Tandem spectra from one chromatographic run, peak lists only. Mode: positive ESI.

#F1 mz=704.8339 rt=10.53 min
704.8326(100%);365.1366(84%);117.0900(43%);305.8731(30%);679.4556(29%);87.0439(28%);175.1325(23%);186.1239(22%);496.3279(20%);81.0312(19%);267.1766(19%);389.2505(18%);244.1630(17%);621.4189(16%)

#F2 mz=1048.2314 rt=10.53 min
1048.2300(100%);1046.7081(30%);1045.7482(17%);1045.2523(14%);1046.2637(8%);1044.7285(7%);87.0438(4%);505.3382(3%);795.5421(3%);1044.2126(3%);1024.2031(3%);1023.6902(3%);969.6649(2%);389.2538(2%)

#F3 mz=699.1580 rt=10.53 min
117.0904(100%);696.4697(94%);438.2917(88%);447.2960(84%);696.1302(78%);273.1794(77%);467.3107(76%);505.3333(68%);247.8319(67%);233.1743(65%);496.3351(65%);679.4622(64%);175.1308(61%);267.1783(61%)

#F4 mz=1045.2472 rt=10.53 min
1045.2489(100%);87.0434(81%);563.3776(32%);853.5818(32%);679.4576(30%);795.5495(28%);1024.1990(28%);912.6342(26%);621.4105(25%);737.5083(24%);505.3434(21%);1042.2683(21%);175.1302(19%);911.6252(19%)

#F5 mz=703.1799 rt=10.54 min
117.0901(100%);365.1343(100%);447.2948(81%);409.2639(76%);679.4648(75%);247.8308(69%);286.8589(62%);621.4150(62%);389.2505(59%);99.0803(57%);496.3318(51%);438.2881(51%);175.1329(49%);267.1786(48%)

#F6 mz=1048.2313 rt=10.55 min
1048.2297(100%);1046.7079(24%);1045.7520(12%);1046.2516(10%);1045.2483(9%);1044.2269(3%);1044.7421(3%);87.0434(3%);679.4594(2%);563.3782(2%);853.5773(2%);795.5380(2%);737.4892(2%);796.5423(2%)

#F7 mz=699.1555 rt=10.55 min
117.0904(100%);696.4703(82%);621.4141(67%);447.2964(64%);233.1729(62%);87.0422(60%);467.3077(59%);679.4585(59%);696.1378(57%);389.2455(51%);563.3790(51%);409.2637(45%);496.8355(45%);505.3349(44%)

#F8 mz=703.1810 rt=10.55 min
117.0898(100%);447.2928(94%);679.4584(89%);467.3097(86%);621.4155(79%);99.0793(78%);389.2521(73%);365.1375(72%);505.3294(65%);305.8719(61%);496.3225(59%);247.8323(59%);525.3531(57%);186.1240(55%)

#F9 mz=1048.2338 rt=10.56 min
1048.2292(100%);1046.7048(19%);1045.7513(9%);1045.2507(7%);1046.2568(5%);1044.7274(3%);1044.2172(3%);911.6284(2%);737.4944(2%);621.4280(2%);853.5903(2%);969.6778(2%);117.0932(2%);87.0431(2%)

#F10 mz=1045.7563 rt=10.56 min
1045.7532(100%);1044.2244(38%);795.5475(30%);737.5002(29%);679.4559(28%);1024.2070(24%);87.0445(23%);505.3392(22%);175.1327(20%);911.6279(19%);621.4140(18%);969.6693(16%);738.5029(16%);117.0890(14%)

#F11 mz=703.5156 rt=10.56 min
679.4589(100%);365.1371(85%);621.4168(75%);389.2511(66%);447.2905(66%);117.0919(64%);409.2703(54%);175.1313(52%);505.3354(52%);305.8723(51%);438.2900(47%);563.3748(44%);331.2157(43%);467.3089(42%)

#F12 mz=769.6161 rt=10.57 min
769.6156(100%);706.4833(12%);766.5898(8%);283.2561(7%);766.5258(6%);767.5993(5%);559.5220(3%);235.1517(3%);331.2901(3%);496.3575(3%);147.1200(3%);216.1030(3%);481.3813(3%);532.3541(3%)

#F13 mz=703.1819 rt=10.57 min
409.2657(100%);438.2880(87%);679.4570(85%);117.0914(81%);365.1343(73%);496.3293(72%);467.3096(66%);505.3350(65%);563.3744(64%);186.1227(61%);447.2930(56%);525.8516(56%);175.1318(55%);621.4246(54%)

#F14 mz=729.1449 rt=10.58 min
706.4855(100%);685.4330(89%);706.1494(75%);706.8248(50%);686.4402(47%);725.5842(30%);726.5962(25%);707.1513(24%);727.4850(17%);725.4798(15%);687.4402(13%);707.4944(12%);725.8417(9%);727.5837(9%)

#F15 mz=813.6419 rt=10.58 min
813.6430(100%);283.2647(12%);811.6175(10%);812.0681(6%);810.6940(5%);810.9107(5%);809.6932(4%);809.5697(4%);284.2679(4%);175.1394(4%);811.9145(4%);597.4135(3%);811.5417(3%);777.4252(3%)

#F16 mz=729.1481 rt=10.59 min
706.1508(100%);706.4863(84%);685.4334(67%);706.8235(48%);707.1581(32%);686.4435(32%);725.5854(26%);727.4757(23%);707.4930(17%);725.4985(16%);726.5984(15%);725.8281(14%);726.1621(7%);726.5150(7%)

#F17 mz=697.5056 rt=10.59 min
247.8297(100%);467.3066(97%);117.0912(95%);305.8746(82%);175.1313(82%);447.2899(78%);389.2503(74%);87.0435(68%);409.2623(68%);81.0296(68%);467.8120(54%);525.3566(50%);215.1444(50%);267.1779(50%)

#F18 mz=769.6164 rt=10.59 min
769.6154(100%);706.1640(10%);767.6267(7%);766.5181(6%);101.0708(5%);766.8879(5%);767.8755(4%);765.5345(4%);706.8421(4%);702.1832(3%);604.8987(3%);455.2965(3%);283.2578(3%);389.2548(3%)

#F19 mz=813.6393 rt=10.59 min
813.6418(100%);87.0425(7%);812.0739(6%);706.4930(5%);706.8141(5%);809.6850(5%);283.2602(4%);809.5580(4%);810.5694(4%);744.6016(3%);284.2645(3%);811.6505(3%);792.0269(3%);748.5883(3%)

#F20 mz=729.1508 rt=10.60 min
706.4883(100%);706.1520(92%);685.4381(79%);706.8208(75%);686.4391(36%);725.5919(31%);725.4902(30%);727.4760(28%);707.1582(25%);726.5925(19%);707.4912(18%);725.8283(13%);726.5047(12%);726.1651(11%)

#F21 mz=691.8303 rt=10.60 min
689.4511(100%);175.1328(67%);108.0854(56%);117.0915(48%);621.4277(32%);99.0788(25%);689.5270(25%);688.1443(24%);389.2481(24%);118.0950(23%);689.3654(22%);81.0306(22%);505.3339(22%);233.1718(21%)

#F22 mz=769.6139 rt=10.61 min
769.6184(100%);706.4877(6%);767.8520(5%);706.1425(4%);707.1471(4%);749.8410(4%);283.2642(3%);766.5965(3%);745.5242(3%);767.9803(3%);117.0863(3%);233.1796(3%);481.3257(3%);767.5945(3%)

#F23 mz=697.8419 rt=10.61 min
409.2659(100%);117.0903(96%);380.2486(93%);267.1812(84%);447.2959(80%);101.0958(76%);505.3318(71%);247.8283(71%);525.3533(66%);467.3076(65%);99.0808(65%);175.1312(64%);679.4598(60%);496.8348(58%)

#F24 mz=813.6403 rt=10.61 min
813.6418(100%);811.5966(12%);812.0536(9%);809.5648(8%);283.2596(6%);706.1704(5%);811.5269(4%);810.0371(4%);809.6334(4%);762.5153(3%);706.4693(3%);255.1534(3%);746.6245(3%);87.0428(3%)

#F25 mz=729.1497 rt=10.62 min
706.4838(100%);706.1462(70%);706.8187(59%);685.4368(57%);727.4749(37%);725.5854(26%);707.1550(26%);725.8262(23%);686.4424(23%);725.4922(21%);726.5964(21%);707.4828(16%);726.1649(10%);726.5054(10%)

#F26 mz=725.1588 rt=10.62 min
685.4357(100%);706.1494(84%);706.4844(62%);725.1578(59%);706.8173(44%);686.4384(32%);707.1501(20%);723.5778(12%);723.1661(10%);87.0447(9%);723.6215(8%);687.4312(8%);707.4838(8%);723.4917(7%)

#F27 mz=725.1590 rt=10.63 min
706.1498(100%);706.4872(61%);725.1530(53%);685.4371(52%);706.8182(36%);686.4382(31%);707.1552(29%);723.5064(15%);723.1667(13%);87.0430(10%);722.5004(9%);723.5892(6%);157.1240(6%);721.5082(6%)

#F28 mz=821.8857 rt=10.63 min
821.8884(100%);820.2576(40%);803.2197(28%);819.8937(26%);802.8897(19%);87.0419(19%);706.8204(12%);819.2621(11%);803.5556(11%);803.8838(9%);115.0759(9%);818.5705(9%);819.5792(8%);685.4284(7%)

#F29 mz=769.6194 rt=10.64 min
769.6177(100%);706.4954(5%);766.5023(5%);284.2629(4%);101.0691(4%);766.6189(4%);365.1286(3%);767.8798(3%);102.0767(3%);749.5069(3%);767.6240(3%);487.3075(3%);767.5291(3%);559.5096(3%)

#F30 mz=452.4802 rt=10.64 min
452.4785(100%);199.8851(7%);216.9162(7%);450.2127(6%);140.1422(5%);340.3520(5%);450.1341(5%);219.2506(5%);200.1966(5%);207.0564(4%);254.9852(4%);442.1186(4%);450.4767(4%);329.4060(4%)

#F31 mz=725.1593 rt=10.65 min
725.1584(100%);706.4875(74%);685.4373(63%);706.1486(51%);706.8210(26%);686.4413(24%);723.1617(13%);707.1463(12%);723.4991(12%);721.5125(6%);687.4403(6%);723.5833(6%);87.0430(6%);117.0907(6%)

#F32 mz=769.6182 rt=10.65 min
769.6191(100%);284.2688(5%);767.4961(4%);101.0718(4%);283.2633(4%);487.3181(4%);706.1476(4%);226.9556(3%);514.3780(3%);706.4803(3%);767.5891(3%);767.6866(3%);766.5109(3%);82.9444(2%)

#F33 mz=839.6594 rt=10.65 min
839.6571(100%);837.5990(9%);707.1479(7%);836.0587(7%);706.4869(6%);836.6413(5%);837.9366(5%);835.5778(5%);837.6497(5%);664.6395(5%);706.8146(4%);310.2761(4%);241.1990(4%);662.1387(4%)

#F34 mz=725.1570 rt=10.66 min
725.1540(100%);706.1500(69%);685.4374(57%);706.4835(46%);706.8223(41%);686.4396(20%);723.5040(18%);723.1654(14%);707.1543(14%);87.0448(11%);722.1652(8%);723.5849(7%);722.5110(6%);721.5097(6%)

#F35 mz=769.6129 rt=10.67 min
769.6140(100%);706.4938(4%);706.1559(3%);766.5896(3%);194.1219(3%);284.2695(2%);707.1596(2%);735.5103(2%);283.2609(2%);767.0884(2%);744.5292(2%);300.1131(2%);750.2046(2%);766.4786(2%)

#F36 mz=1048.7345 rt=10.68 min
1048.7344(100%);1045.7589(18%);1045.2472(12%);1046.2587(10%);1047.2078(7%);1046.7283(6%);621.4195(3%);795.5461(3%);737.5043(3%);911.6282(3%);389.2537(2%);563.3740(2%);447.2930(2%);969.6679(2%)

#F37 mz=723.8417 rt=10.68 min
685.4378(100%);706.1539(67%);706.4782(65%);87.0452(50%);706.8153(48%);686.4399(43%);721.5051(41%);283.2585(31%);723.8366(23%);720.4975(21%);117.0904(19%);175.1340(19%);722.1334(16%);707.1694(14%)

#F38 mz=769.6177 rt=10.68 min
769.6171(100%);101.0710(6%);284.2646(5%);703.5956(5%);766.6183(4%);768.0330(4%);283.2651(3%);702.6115(3%);706.8199(3%);117.0910(3%);393.2042(3%);591.4080(3%);767.3831(3%);765.5768(2%)

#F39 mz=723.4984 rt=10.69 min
723.5048(100%);685.4362(87%);87.0435(40%);686.4393(40%);706.4832(39%);706.1539(36%);283.2693(27%);117.0895(21%);721.6286(19%);721.5236(16%);621.4101(15%);99.0812(14%);721.1414(13%);619.4091(13%)

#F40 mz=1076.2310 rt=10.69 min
1076.2306(100%);1073.7573(20%);1073.2543(14%);1048.7429(12%);1048.2411(11%);1074.2670(11%);1047.7153(10%);87.0435(8%);1047.7682(6%);145.0868(5%);1048.1797(5%);1053.7264(5%);993.7427(4%);1053.2238(3%)

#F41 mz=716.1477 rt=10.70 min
716.1499(100%);712.4809(18%);389.2459(16%);713.8318(15%);714.5520(14%);403.2480(13%);714.4833(13%);713.4678(13%);714.5102(13%);712.8212(12%);713.5729(12%);258.1693(12%);714.1661(12%);713.7701(12%)

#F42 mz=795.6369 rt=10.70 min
795.6308(100%);793.4982(24%);438.2935(11%);157.1204(9%);447.2916(7%);525.3477(6%);438.7872(6%);267.1694(6%);505.3340(6%);792.0419(6%);563.3716(6%);496.3310(6%);679.4652(6%);99.0814(5%)

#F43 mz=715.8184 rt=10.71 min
715.8248(100%);712.1433(28%);712.4741(21%);337.0988(18%);714.1637(17%);87.0437(16%);283.2596(12%);157.1255(12%);713.8301(12%);117.0917(12%);713.6058(11%);437.2860(10%);267.1771(10%);713.7730(9%)

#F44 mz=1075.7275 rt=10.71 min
1075.7306(100%);1073.7557(33%);1073.2498(23%);1047.7377(14%);1048.2231(12%);87.0427(9%);1071.7737(8%);1053.7379(8%);1048.7223(5%);965.6548(5%);1052.7041(5%);233.1681(4%);1072.3046(4%);1024.2046(4%)

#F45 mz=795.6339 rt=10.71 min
795.6339(100%);793.4966(37%);117.0918(9%);747.4937(7%);447.3036(7%);793.6978(7%);380.2494(7%);496.3329(6%);737.4962(6%);612.9201(5%);679.4583(5%);791.6890(5%);233.1756(5%);87.0432(5%)

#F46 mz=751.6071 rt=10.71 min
751.6058(100%);749.8369(50%);749.5014(49%);706.4770(18%);748.4977(13%);706.8224(13%);725.8356(13%);725.1580(12%);748.1699(10%);748.8438(9%);749.0142(8%);706.1524(8%);725.4863(8%);726.1560(8%)

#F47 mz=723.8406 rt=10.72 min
685.4404(100%);723.8345(74%);706.1531(58%);87.0426(44%);686.4396(37%);706.4793(26%);117.0920(24%);721.8578(22%);200.1217(20%);721.5037(19%);81.0307(19%);325.2173(19%);721.6348(16%);718.1762(16%)

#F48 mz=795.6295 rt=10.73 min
795.6331(100%);793.4930(44%);438.2870(8%);621.4280(8%);117.0902(7%);389.2514(7%);554.8773(7%);583.8842(7%);496.8310(7%);99.0805(7%);706.4836(6%);793.6700(6%);380.7507(6%);792.5452(6%)

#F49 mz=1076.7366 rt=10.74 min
1076.7345(100%);1073.7451(16%);1074.2620(15%);1073.2655(10%);1048.2501(9%);1074.7716(8%);1053.7203(7%);1053.2008(5%);1047.7361(5%);1048.7283(5%);1052.7222(4%);706.8116(4%);81.0326(3%);1048.1188(3%)

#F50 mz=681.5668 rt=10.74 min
365.1359(100%);337.1045(46%);681.5659(26%);366.1400(18%);338.1083(10%);679.4453(5%);495.2672(5%);678.4133(4%);663.4559(3%);679.5373(3%)

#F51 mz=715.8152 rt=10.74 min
715.8224(100%);117.0899(20%);81.0334(19%);712.4846(18%);267.1740(18%);283.2640(17%);409.2686(17%);438.7902(15%);647.5681(14%);248.1654(14%);713.5189(13%);206.1386(13%);255.1606(12%);487.3446(12%)

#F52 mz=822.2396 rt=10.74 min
820.5717(100%);820.2397(79%);819.9041(53%);802.9105(43%);818.5863(37%);803.5634(33%);818.2267(27%);803.2247(22%);87.0428(22%);226.9543(19%);806.5625(18%);344.2332(16%);819.2405(16%);686.4525(15%)

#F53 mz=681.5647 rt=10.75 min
365.1367(100%);337.1044(38%);681.5656(26%);366.1388(23%);338.1086(8%);678.4142(5%);339.1124(4%);367.1421(4%);243.1037(3%);365.0195(3%);607.3784(3%);679.5558(2%);679.4354(2%);663.4646(2%)

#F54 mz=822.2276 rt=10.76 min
822.2285(100%);820.5560(33%);820.2270(25%);803.2203(16%);819.9059(13%);803.8893(12%);803.5573(8%);819.6512(8%);203.1342(8%);819.2567(7%);818.9481(7%);820.6848(7%);175.1321(6%);815.2424(6%)

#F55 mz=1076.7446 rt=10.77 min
1076.7391(100%);1074.7627(18%);1073.7454(13%);1073.2430(11%);1074.2601(9%);1047.7360(5%);1052.7268(5%);1053.2139(5%);1053.7191(5%);1048.7393(4%);115.0781(4%);795.5431(4%);87.0443(4%);1048.2491(3%)

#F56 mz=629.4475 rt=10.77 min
629.4461(100%);233.0741(34%);559.5172(13%);585.3956(12%);626.4031(10%);627.4978(10%);149.1345(9%);397.4040(9%);234.0743(8%);627.4351(7%);147.1199(7%);343.2173(6%);562.9819(6%);397.3753(6%)

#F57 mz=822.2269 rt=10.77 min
822.2245(100%);820.5609(39%);820.2350(31%);819.9013(22%);818.5709(19%);803.2160(19%);87.0416(14%);818.2383(14%);818.9104(13%);803.5649(11%);101.0972(9%);820.6389(9%);819.5580(9%);819.6268(7%)

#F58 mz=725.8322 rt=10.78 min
725.8325(100%);685.4365(14%);724.1836(9%);723.5013(9%);723.8347(8%);723.1652(8%);87.0435(6%);686.4395(5%);706.4828(4%);99.0798(4%);305.8684(4%);117.0916(3%);496.3299(3%);706.8240(3%)

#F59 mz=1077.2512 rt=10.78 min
1077.2463(100%);1075.7334(74%);87.0433(18%);1073.7477(17%);1074.7548(15%);1074.2542(13%);1073.2651(10%);1075.2880(6%);1048.7295(6%);1053.2357(5%);117.0895(5%);1052.7224(5%);1075.6240(4%);795.5499(4%)

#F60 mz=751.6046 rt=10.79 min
751.6061(100%);725.4963(28%);725.8384(17%);749.5129(16%);748.5207(9%);706.4907(9%);748.1731(7%);726.1503(7%);749.8282(6%);748.5959(6%);365.1346(5%);749.0204(5%);725.1461(5%);749.6099(5%)

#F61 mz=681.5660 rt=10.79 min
365.1361(100%);337.1044(41%);681.5652(38%);366.1393(22%);678.4137(8%);338.1041(7%);339.1127(5%);439.2010(3%);679.5449(3%);343.2279(3%);679.4615(3%);495.2753(3%)

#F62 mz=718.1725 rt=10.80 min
715.4829(100%);715.8227(90%);716.1584(68%);715.5968(43%);175.1320(43%);267.1725(35%);99.0805(27%);117.0923(27%);409.7708(27%);505.3391(27%);81.0306(27%);563.3770(27%);87.0427(26%);247.8303(24%)

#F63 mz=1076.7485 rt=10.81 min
1076.7463(100%);1074.7742(16%);1074.2683(14%);1073.7538(9%);1073.2499(5%);795.5457(4%);621.4133(4%);1075.0645(4%);911.6246(3%);1053.2114(3%);1028.7062(3%);447.2874(2%);737.5033(2%);1075.2158(2%)

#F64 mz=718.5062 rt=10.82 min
715.8196(100%);81.0303(66%);186.1224(63%);87.0434(63%);715.4767(63%);447.2986(57%);283.2636(55%);496.3364(46%);716.1485(46%);621.4194(46%);175.1330(43%);389.2566(40%);716.4930(39%);101.0945(39%)

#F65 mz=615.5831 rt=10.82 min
615.5786(100%);612.4105(10%);230.2097(7%);612.9100(7%);203.1236(6%);226.9516(5%);337.1006(4%);613.4677(3%);611.8935(3%);612.5567(3%);121.0609(3%);573.2704(3%);411.2680(2%);450.2310(2%)

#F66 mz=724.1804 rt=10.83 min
724.1816(100%);685.4363(72%);117.0908(41%);621.4200(40%);505.3333(36%);447.2886(35%);389.2537(30%);409.2685(30%);686.4400(29%);305.8673(29%);679.4597(28%);87.0446(28%);186.1243(28%);325.2202(26%)

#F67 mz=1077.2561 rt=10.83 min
1077.2506(100%);1075.7217(28%);1074.7671(11%);1074.2677(10%);1075.2839(10%);1073.2559(6%);87.0449(4%);563.3795(4%);679.4631(4%);911.6398(3%);1073.7454(3%);795.5438(3%);117.0927(3%);738.5047(3%)

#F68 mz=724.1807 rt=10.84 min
724.1782(100%);685.4373(41%);447.2893(23%);563.3765(22%);175.1323(22%);117.0892(21%);87.0429(19%);686.4420(19%);389.2474(19%);233.1741(18%);247.8284(17%);101.0961(17%);363.9117(17%);267.1779(16%)

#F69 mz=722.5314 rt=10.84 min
175.1320(100%);505.3311(92%);621.4160(86%);685.4358(80%);117.0914(78%);389.2479(76%);267.1769(71%);305.8704(60%);679.4679(59%);496.3307(57%);99.0809(56%);554.3754(56%);101.0948(48%);447.2871(48%)

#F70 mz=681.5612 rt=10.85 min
365.1347(100%);681.5624(67%);337.1041(60%);366.1390(33%);338.1062(13%);679.4061(8%);663.4592(8%);367.1355(6%);679.4757(5%);678.4327(4%);607.3897(4%);351.2267(4%);325.2159(4%);632.4083(3%)

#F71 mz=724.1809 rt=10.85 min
724.1816(100%);685.4410(37%);117.0907(35%);99.0807(30%);447.2942(29%);247.8309(26%);305.8725(25%);621.4147(22%);679.4658(22%);525.3561(20%);496.3255(19%);244.1636(19%);273.1851(18%);438.2866(18%)

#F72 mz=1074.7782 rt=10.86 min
1074.7780(100%);679.4558(29%);447.2931(24%);621.4183(24%);505.3422(18%);969.6816(18%);795.5428(18%);853.6005(18%);1073.2554(17%);156.9689(16%);99.0821(16%);81.0327(12%);158.9618(12%);912.6021(12%)

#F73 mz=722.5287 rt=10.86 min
409.2672(100%);117.0905(93%);679.4590(87%);563.3765(86%);685.4420(85%);438.7888(81%);467.3099(81%);175.1309(78%);554.3701(77%);621.4195(75%);99.0794(73%);233.1775(69%);525.3503(66%);186.1242(66%)

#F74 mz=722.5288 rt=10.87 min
186.1249(100%);117.0905(88%);99.0797(86%);679.4647(78%);496.3310(71%);467.3092(71%);305.8712(64%);157.1216(62%);621.4226(62%);438.2884(61%);685.4403(60%);380.2478(59%);447.2944(56%);267.1772(55%)

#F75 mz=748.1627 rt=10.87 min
725.5034(100%);725.8406(99%);726.1694(80%);726.5027(47%);744.5030(28%);745.5923(22%);744.8459(18%);727.1767(16%);744.1808(15%);745.5195(15%);309.2812(14%);745.1740(13%);746.5538(13%);725.1475(13%)

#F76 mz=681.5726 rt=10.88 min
365.1375(100%);337.1045(53%);681.5657(34%);366.1388(27%);338.1025(7%);678.4185(6%);200.9519(3%);439.2038(3%);663.4457(3%);495.2695(3%);380.2595(3%);367.1344(3%);287.1942(3%);551.3354(3%)

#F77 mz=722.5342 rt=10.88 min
117.0902(100%);175.1327(75%);438.2906(68%);267.1776(67%);99.0790(65%);563.3798(62%);621.4165(59%);496.3297(51%);305.8725(49%);679.4641(48%);525.3553(47%);685.4373(45%);389.2504(42%);409.2679(42%)

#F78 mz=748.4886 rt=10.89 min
725.8323(100%);726.1699(76%);725.5029(68%);726.5036(33%);744.8448(24%);744.5079(23%);745.1638(23%);745.5377(17%);615.5743(17%);727.1770(14%);748.4895(13%);746.6689(10%);746.4970(9%);725.7640(8%)

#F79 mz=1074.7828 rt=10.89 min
1074.7819(100%);737.5096(53%);505.3393(39%);969.6580(31%);853.5930(31%);795.5421(26%);175.1315(25%);1072.2994(24%);1073.2659(24%);969.7044(24%);331.2095(23%);233.1766(22%);738.5201(22%);911.6186(21%)

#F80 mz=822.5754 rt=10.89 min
822.5676(100%);820.9244(31%);820.2430(24%);820.5676(23%);525.3626(15%);819.6055(11%);803.5536(10%);818.6337(9%);725.8207(8%);117.0914(8%);726.1647(7%);755.5220(7%);803.8976(7%);447.2943(7%)

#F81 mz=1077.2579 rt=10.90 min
1077.2560(100%);1074.7839(15%);1074.2719(10%);1075.2910(8%);679.4615(3%);737.5040(2%);795.5397(2%);1073.7769(1%);175.1307(1%);117.0904(1%);447.2961(1%);157.1091(1%);563.3848(1%);911.6271(1%)

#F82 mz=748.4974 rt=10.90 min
725.8349(100%);725.5023(88%);726.1716(74%);726.5068(44%);745.1738(39%);744.8362(35%);744.4976(22%);745.5050(15%);746.6464(12%);745.5923(11%);615.5888(9%);725.1568(8%);726.8451(8%);727.1605(8%)

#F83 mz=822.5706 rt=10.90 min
822.5683(100%);820.5764(20%);820.9167(14%);803.2084(9%);819.2393(9%);820.2413(7%);819.5825(7%);337.1081(7%);87.0424(6%);554.3928(6%);583.4012(6%);365.1387(6%);258.1608(6%);806.2076(5%)

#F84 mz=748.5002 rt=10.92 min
726.1748(100%);725.5066(100%);725.8375(83%);726.5060(51%);744.8327(39%);745.1786(24%);744.5021(20%);745.4999(17%);748.5018(17%);726.8293(13%);727.1700(12%);309.2757(11%);746.6494(9%);365.1399(7%)

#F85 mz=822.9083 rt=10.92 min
822.9114(100%);820.9126(28%);821.2552(25%);820.5707(22%);820.2348(19%);795.5451(12%);819.9047(12%);821.0395(11%);819.6058(10%);302.2054(9%);726.5219(9%);802.8878(9%);818.5455(8%);803.8956(8%)

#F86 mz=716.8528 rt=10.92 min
438.2912(100%);117.0911(93%);496.3269(87%);409.2679(83%);447.2929(73%);325.2211(67%);525.3556(66%);467.3087(63%);621.4185(59%);305.8749(59%);233.1735(57%);505.3436(52%);267.1762(51%);389.2537(50%)

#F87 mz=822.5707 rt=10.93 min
822.5657(100%);820.5757(36%);820.9171(22%);820.2334(12%);819.6027(9%);819.2401(8%);819.8984(8%);615.5894(6%);803.2154(6%);818.2410(6%);117.0905(5%);818.9207(5%);87.0429(5%);175.1317(5%)

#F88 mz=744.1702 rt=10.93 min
744.1643(100%);725.4989(97%);725.8311(67%);726.1747(45%);309.2740(13%);742.5076(12%);337.1085(11%);741.1771(11%);724.8077(9%);741.9819(9%);740.2262(9%);726.5009(8%);740.8384(8%);87.0437(8%)

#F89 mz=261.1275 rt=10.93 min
261.1281(100%);90.9763(6%);191.9118(6%);133.0958(5%);150.1253(4%);259.2818(4%);163.8007(3%)

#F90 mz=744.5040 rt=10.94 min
744.5029(100%);725.8370(88%);725.4980(81%);726.1729(41%);742.8401(25%);726.5071(16%);742.5057(13%);200.1229(9%);741.5768(6%);742.9791(6%);226.9511(5%);321.2022(5%);186.1272(5%);725.3568(5%)

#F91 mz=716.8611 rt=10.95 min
447.2972(100%);467.3113(100%);438.2900(88%);247.8323(78%);409.2684(76%);117.0904(73%);99.0806(71%);267.1768(71%);525.3546(70%);621.4166(63%);505.3392(55%);467.8114(54%);380.2512(52%);389.2592(50%)

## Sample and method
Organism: Homo sapiens
Acquired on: maXis
Material: feces
Title: Danone fermentation study
Keywords: fecal, fermentation, fermented foods
Accession: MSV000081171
